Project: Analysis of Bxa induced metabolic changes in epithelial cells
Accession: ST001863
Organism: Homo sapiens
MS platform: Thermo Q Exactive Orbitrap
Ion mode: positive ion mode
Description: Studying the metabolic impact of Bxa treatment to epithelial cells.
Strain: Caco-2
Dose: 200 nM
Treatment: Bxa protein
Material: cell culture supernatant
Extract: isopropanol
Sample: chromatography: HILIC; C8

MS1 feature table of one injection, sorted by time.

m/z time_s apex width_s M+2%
288.299 336 3.0e4 4 -
200.103 336 1.8e5 4 -
183.076 336 1.8e5 4 -
394.180 336 3.7e4 3 -
404.164 336 2.5e4 5 -
155.081 336 1.8e4 4 -
421.181 336 1.7e4 4 -
355.935 337 2.8e4 24 -
280.044 337 2.4e4 4 -
136.062 337 1.5e5 4 -
549.416 337 8.0e4 3 -
238.059 337 3.3e4 5 -
400.147 338 2.5e4 6 -
205.074 338 2.5e4 6 -
353.936 338 6.0e4 25 -
346.180 338 2.3e4 3 -
314.306 338 3.2e4 20 -
344.316 338 2.8e4 13 -
402.243 339 1.5e5 3 5
486.111 339 2.6e4 8 -
100.112 339 1.7e4 67 -
287.889 339 2.2e4 8 -
242.284 340 1.6e5 4 -
368.259 340 9.5e4 2 -
286.274 340 8.7e4 21 -
288.299 340 2.9e4 7 -
492.364 340 2.2e4 6 -
360.363 340 2.1e4 5 -
464.129 341 1.7e5 8 -
295.094 341 9.9e4 8 -
535.401 341 2.6e4 3 -
288.282 341 2.6e4 3 -
444.153 341 2.3e4 7 -
386.215 341 1.4e5 2 -
316.285 341 6.8e4 14 -
250.178 341 3.9e4 14 -
260.165 341 2.3e4 9 -
273.298 341 2.1e4 14 -
443.151 342 1.8e5 8 -
277.090 342 9.2e4 6 -
